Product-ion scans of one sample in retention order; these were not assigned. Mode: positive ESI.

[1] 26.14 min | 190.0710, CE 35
133.967, 3; 144.024, 17; 144.971, 2; 148.969, 100; 166.846, 1
169.045, 1; 172.018, 8; 173.049, 5

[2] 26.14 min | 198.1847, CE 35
68.948, 58; 71.033, 12; 72.003, 19; 79.008, 22; 80.963, 57
83.016, 98; 86.001, 21; 93.021, 41; 94.964, 57; 97.073, 100
100.054, 35; 107.031, 68; 111.129, 26; 114.034, 32; 120.957, 50
125.107, 24; 128.103, 37; 180.170, 24

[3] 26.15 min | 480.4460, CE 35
405.871, 100; 415.246, 17; 416.134, 73; 417.333, 13; 434.089, 9
435.176, 13; 438.841, 53; 440.055, 52; 464.696, 22

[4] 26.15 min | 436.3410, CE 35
148.939, 4; 150.081, 2; 178.156, 2; 261.760, 3; 280.033, 7
339.747, 2; 374.741, 1; 378.231, 1; 390.055, 2; 390.903, 17
392.011, 100; 394.130, 1; 418.935, 5; 420.258, 3; 421.953, 1
436.347, 3

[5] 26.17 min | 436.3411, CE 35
148.872, 2; 258.014, 1; 260.258, 2; 260.923, 1; 278.969, 4
390.995, 100; 419.019, 1; 428.039, 1

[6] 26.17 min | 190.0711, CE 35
133.960, 2; 144.145, 34; 145.022, 3; 148.875, 100; 166.904, 3
171.967, 7; 173.023, 5

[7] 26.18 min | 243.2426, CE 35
122.995, 2; 130.966, 2; 134.824, 2; 153.030, 7; 154.089, 3
183.026, 8; 187.066, 14; 196.941, 12; 198.112, 100; 199.871, 2
200.996, 17; 201.976, 34; 207.192, 2; 210.870, 3; 215.117, 12
219.911, 6; 225.125, 63; 226.182, 4

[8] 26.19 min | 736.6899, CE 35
660.098, 53; 690.775, 100; 719.037, 26

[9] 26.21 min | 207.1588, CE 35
88.983, 19; 100.964, 2; 105.037, 1; 107.109, 4; 119.015, 2
133.098, 48; 145.020, 32; 149.104, 1; 151.080, 100; 160.825, 1
163.038, 2; 164.904, 2; 165.877, 2; 189.117, 6; 191.056, 8
192.246, 1

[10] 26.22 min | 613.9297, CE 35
356.874, 21; 422.816, 14; 495.996, 14; 499.408, 21; 505.377, 29
539.366, 16; 567.023, 17; 596.032, 100; 597.246, 12; 600.650, 26

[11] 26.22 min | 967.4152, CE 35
864.962, 9; 952.738, 100

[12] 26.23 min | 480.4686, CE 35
392.054, 12; 416.360, 24; 434.364, 81; 439.186, 12; 439.858, 9
444.164, 35; 462.035, 100; 464.843, 15

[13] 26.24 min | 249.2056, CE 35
100.992, 4; 114.923, 25; 117.030, 10; 123.011, 2; 132.868, 1
173.029, 100; 175.026, 7; 191.037, 1; 202.890, 2; 230.955, 11

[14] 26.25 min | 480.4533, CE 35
362.958, 29; 402.952, 35; 434.144, 41; 434.818, 96; 443.978, 18
461.991, 100; 463.959, 19

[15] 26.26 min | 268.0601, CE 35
97.058, 12; 100.095, 4; 109.050, 7; 110.959, 6; 136.058, 5
154.986, 5; 205.091, 4; 212.188, 9; 221.934, 6; 223.131, 20
226.265, 6; 227.008, 42; 239.173, 6; 249.192, 26; 250.063, 100
251.093, 11; 252.057, 8; 253.024, 9

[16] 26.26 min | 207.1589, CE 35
83.041, 1; 89.036, 23; 101.010, 1; 119.037, 1; 133.046, 55
137.157, 1; 144.997, 36; 147.093, 1; 151.062, 100; 165.963, 2
189.194, 12; 191.043, 6; 192.053, 2

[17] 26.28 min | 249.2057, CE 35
100.901, 7; 114.894, 39; 116.941, 11; 135.107, 1; 159.025, 1
172.916, 100; 173.886, 1; 175.071, 7; 191.008, 1; 193.045, 3
203.098, 2; 208.811, 1; 217.157, 1; 230.945, 15

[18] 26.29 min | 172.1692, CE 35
56.934, 5; 72.975, 3; 74.004, 3; 87.868, 13; 89.027, 30
90.045, 12; 99.000, 6; 101.940, 3; 115.837, 42; 121.042, 4
129.119, 6; 129.883, 16; 130.947, 100; 136.056, 3; 149.083, 4
151.105, 11; 154.110, 24; 154.993, 8

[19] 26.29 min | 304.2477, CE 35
139.113, 1; 179.182, 2; 199.166, 7; 228.058, 3; 241.175, 2
244.098, 2; 257.913, 1; 259.035, 7; 262.910, 28; 263.909, 8
269.083, 2; 272.029, 2; 284.040, 3; 287.039, 100; 290.076, 1
292.177, 2

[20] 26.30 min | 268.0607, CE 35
95.005, 8; 109.096, 6; 111.134, 9; 121.030, 2; 155.847, 2
166.010, 4; 207.093, 3; 208.009, 8; 211.121, 2; 222.858, 20
224.239, 5; 226.782, 20; 240.075, 6; 244.830, 5; 250.122, 100
250.995, 12; 252.004, 3; 253.087, 8

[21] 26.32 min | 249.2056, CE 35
100.941, 6; 114.885, 26; 116.861, 10; 132.980, 3; 135.001, 1
159.107, 1; 172.920, 100; 174.830, 7; 191.045, 2; 193.142, 6
202.890, 1; 208.002, 1; 220.949, 1; 231.064, 13

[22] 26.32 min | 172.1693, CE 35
71.008, 1; 72.977, 1; 81.006, 2; 83.071, 2; 88.043, 11
88.995, 24; 89.970, 7; 101.989, 3; 113.096, 2; 115.960, 37
121.044, 3; 125.852, 21; 130.990, 100; 136.114, 3; 144.067, 3
149.022, 2; 154.055, 26; 154.992, 11

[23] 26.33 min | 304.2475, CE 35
113.100, 1; 197.056, 1; 199.124, 12; 226.773, 1; 241.249, 3
257.785, 4; 259.071, 12; 262.805, 14; 263.778, 2; 280.758, 4
282.988, 2; 286.000, 28; 286.884, 100; 287.937, 4; 292.198, 1

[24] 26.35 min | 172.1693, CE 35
59.919, 8; 72.031, 12; 87.974, 10; 88.953, 21; 89.938, 26
112.083, 2; 115.925, 58; 125.909, 12; 128.121, 2; 129.031, 1
130.002, 12; 130.958, 100; 135.969, 3; 144.020, 5; 149.001, 4
153.937, 26; 154.989, 17; 157.177, 2

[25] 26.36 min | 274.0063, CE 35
135.165, 16; 161.123, 15; 163.201, 25; 185.051, 16; 191.011, 25
192.108, 21; 201.243, 18; 211.132, 23; 215.269, 42; 229.228, 15
230.185, 15; 231.765, 33; 232.775, 52; 239.208, 23; 245.872, 18
255.717, 100; 257.222, 19; 258.869, 32

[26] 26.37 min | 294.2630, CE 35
172.962, 1; 249.163, 100; 252.938, 1; 276.110, 3

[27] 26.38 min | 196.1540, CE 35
58.983, 2; 82.947, 3; 84.061, 2; 89.984, 1; 94.955, 4
121.045, 2; 133.898, 2; 136.894, 6; 137.930, 4; 139.030, 14
149.141, 2; 150.081, 3; 151.048, 29; 151.922, 5; 154.930, 100
172.986, 4; 178.041, 33; 179.062, 7

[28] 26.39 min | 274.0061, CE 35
95.042, 29; 135.042, 15; 137.945, 12; 148.985, 16; 149.991, 13
161.093, 8; 184.054, 18; 189.107, 17; 192.241, 10; 201.038, 33
231.251, 27; 231.867, 7; 232.885, 100; 245.194, 31; 246.065, 20
256.225, 58; 257.025, 63; 258.097, 29

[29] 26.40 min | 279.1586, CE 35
143.058, 1; 144.965, 1; 148.964, 33; 162.897, 1; 166.995, 5
175.048, 2; 200.969, 2; 204.789, 100; 221.133, 4; 223.041, 1
232.934, 6; 234.934, 2; 237.930, 23; 243.125, 2; 251.040, 3
255.083, 1; 261.012, 23; 263.911, 4

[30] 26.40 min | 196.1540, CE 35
69.885, 2; 94.966, 6; 95.952, 1; 110.033, 2; 123.131, 1
125.099, 2; 132.982, 3; 136.940, 8; 138.158, 5; 139.095, 13
150.097, 3; 151.036, 41; 151.956, 4; 154.958, 100; 168.141, 1
169.073, 4; 177.986, 21; 178.877, 7

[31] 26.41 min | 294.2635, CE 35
248.993, 100; 252.943, 2; 275.875, 2

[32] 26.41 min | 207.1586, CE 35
88.976, 22; 100.932, 1; 106.946, 3; 119.054, 1; 122.975, 1
133.082, 55; 145.045, 33; 147.095, 1; 150.963, 100; 161.029, 3
162.847, 1; 165.058, 1; 165.924, 3; 178.947, 2; 189.124, 10
191.027, 4; 192.005, 2; 192.985, 1

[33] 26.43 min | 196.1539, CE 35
90.125, 2; 118.914, 2; 133.155, 2; 134.161, 4; 135.849, 2
136.946, 10; 138.034, 3; 139.112, 27; 150.902, 67; 154.979, 100
160.983, 3; 163.041, 2; 166.130, 4; 167.915, 9; 173.002, 4
176.061, 2; 177.978, 36; 179.142, 17

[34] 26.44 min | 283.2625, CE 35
95.022, 18; 106.985, 5; 109.022, 11; 110.918, 4; 121.141, 11
123.036, 11; 134.991, 18; 149.101, 13; 150.956, 6; 163.084, 10
168.936, 4; 177.130, 8; 213.241, 5; 236.995, 7; 241.211, 12
247.246, 32; 265.228, 100; 266.900, 11

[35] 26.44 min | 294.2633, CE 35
173.184, 2; 249.104, 100; 275.935, 2; 277.148, 1

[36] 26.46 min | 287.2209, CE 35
105.115, 7; 110.942, 10; 123.004, 7; 124.915, 27; 159.057, 6
160.814, 8; 175.093, 50; 186.922, 25; 198.965, 14; 223.022, 9
225.006, 70; 242.004, 12; 242.937, 11; 245.875, 40; 269.123, 100
271.098, 64; 272.045, 32; 273.046, 7

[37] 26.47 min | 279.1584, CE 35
95.019, 3; 100.946, 1; 107.123, 1; 121.026, 1; 133.112, 2
149.025, 30; 167.020, 6; 200.949, 2; 204.763, 100; 209.078, 2
222.946, 1; 233.039, 3; 237.159, 4; 237.855, 16; 243.184, 3
259.973, 1; 261.026, 12; 268.786, 1

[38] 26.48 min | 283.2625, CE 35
92.898, 4; 95.013, 13; 97.060, 7; 107.035, 5; 109.015, 9
121.060, 8; 135.042, 15; 149.182, 9; 151.028, 6; 163.193, 5
165.088, 5; 177.165, 9; 227.249, 4; 236.988, 6; 241.079, 9
242.004, 5; 265.245, 100; 267.143, 13

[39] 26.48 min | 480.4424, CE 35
294.104, 36; 375.952, 100; 437.387, 19; 438.848, 28; 461.931, 32
463.173, 34

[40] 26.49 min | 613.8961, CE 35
222.038, 44; 357.002, 81; 443.336, 55; 549.474, 100; 577.385, 65

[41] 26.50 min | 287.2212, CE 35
124.060, 14; 124.929, 11; 161.013, 7; 174.916, 30; 189.057, 8
222.946, 15; 225.037, 48; 227.061, 20; 229.064, 16; 242.163, 12
245.072, 9; 250.911, 10; 255.272, 7; 266.220, 11; 267.050, 8
269.160, 100; 270.999, 84; 272.054, 41

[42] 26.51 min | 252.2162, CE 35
104.117, 1; 134.043, 1; 146.108, 1; 151.031, 3; 188.923, 5
196.227, 3; 207.046, 100; 210.259, 3; 210.929, 26; 216.110, 1
229.032, 4; 233.998, 28; 235.962, 2; 242.853, 1

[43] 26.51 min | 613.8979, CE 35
268.082, 22; 452.125, 30; 496.821, 20; 552.279, 19; 561.733, 100
567.178, 92; 583.620, 26; 594.709, 54; 596.777, 35

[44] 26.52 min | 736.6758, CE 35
666.109, 50; 687.005, 100; 690.634, 21; 719.152, 46; 730.097, 15

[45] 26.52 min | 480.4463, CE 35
306.256, 28; 308.073, 16; 338.082, 26; 395.666, 27; 418.040, 19
420.676, 20; 433.770, 22; 438.888, 100; 440.057, 42; 442.174, 16
449.951, 17; 461.677, 20; 462.976, 43

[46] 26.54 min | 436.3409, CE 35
149.071, 3; 166.854, 1; 278.886, 1; 390.353, 10; 391.038, 100
419.216, 1

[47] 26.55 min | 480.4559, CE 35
420.159, 57; 421.078, 42; 434.152, 42; 438.709, 22; 439.664, 58
444.192, 100; 456.351, 55; 461.399, 34; 462.035, 68; 463.257, 50

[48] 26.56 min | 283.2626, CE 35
82.952, 4; 95.075, 13; 109.031, 15; 111.047, 4; 121.053, 6
134.936, 15; 149.099, 17; 151.028, 6; 153.191, 4; 163.119, 7
164.990, 8; 191.151, 5; 237.124, 9; 241.108, 9; 241.961, 6
247.272, 52; 265.174, 100; 267.114, 7

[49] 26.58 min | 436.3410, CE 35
149.039, 4; 166.980, 1; 259.921, 2; 278.958, 2; 390.462, 20
391.108, 100; 417.680, 1; 418.297, 1

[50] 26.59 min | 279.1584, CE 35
81.036, 2; 119.038, 2; 121.063, 4; 149.023, 41; 166.950, 7
186.906, 2; 201.017, 2; 203.121, 4; 204.899, 100; 206.904, 2
220.059, 3; 221.097, 2; 222.861, 2; 232.955, 4; 234.973, 3
237.772, 42; 250.992, 3; 261.064, 17

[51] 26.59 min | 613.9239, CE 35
238.793, 24; 357.128, 32; 541.828, 96; 567.667, 18; 570.677, 31
572.296, 16; 592.235, 100; 595.157, 49; 596.206, 33; 597.551, 26

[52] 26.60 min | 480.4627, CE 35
301.708, 20; 398.040, 64; 416.197, 52; 437.046, 97; 437.889, 100
440.083, 15; 445.424, 37; 461.957, 51

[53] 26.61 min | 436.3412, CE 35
148.990, 3; 260.111, 3; 278.954, 3; 390.370, 12; 391.005, 100
417.887, 1

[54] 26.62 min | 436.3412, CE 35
149.035, 9; 261.229, 2; 325.028, 1; 330.908, 3; 345.910, 1
360.993, 1; 392.155, 100; 395.908, 5; 408.785, 3; 419.192, 1

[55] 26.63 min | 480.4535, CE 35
393.732, 9; 434.187, 33; 434.924, 11; 438.841, 18; 457.667, 8
462.051, 100; 463.119, 63; 465.249, 48

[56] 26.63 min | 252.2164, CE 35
124.033, 2; 146.180, 1; 150.923, 5; 156.180, 1; 175.009, 1
190.031, 1; 194.036, 1; 207.051, 100; 209.053, 2; 210.940, 25
217.169, 2; 224.092, 1; 233.943, 36; 234.915, 4; 236.918, 3

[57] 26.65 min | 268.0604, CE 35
96.943, 7; 108.954, 6; 111.115, 11; 124.075, 9; 135.152, 3
136.040, 12; 137.180, 6; 155.106, 6; 183.029, 4; 192.100, 5
197.106, 3; 222.960, 41; 227.064, 26; 239.215, 5; 240.273, 11
250.152, 100; 251.142, 9; 252.046, 6

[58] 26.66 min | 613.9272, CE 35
358.133, 47; 584.856, 100; 604.538, 81

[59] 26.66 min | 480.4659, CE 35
150.086, 15; 390.271, 29; 417.102, 60; 420.980, 97; 434.043, 41
435.785, 41; 438.844, 100; 456.691, 53; 461.691, 47; 462.316, 27

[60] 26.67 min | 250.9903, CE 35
117.046, 7; 135.109, 2; 136.017, 1; 175.211, 1; 180.986, 1
193.055, 2; 195.192, 2; 205.098, 4; 209.012, 4; 209.989, 13
215.117, 2; 219.085, 1; 223.031, 2; 233.018, 100; 234.969, 3
235.997, 2

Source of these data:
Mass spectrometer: LTQ-FT (Thermo Fisher Scientific)
Run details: blank injection
Data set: LC-MS analysis of parsley
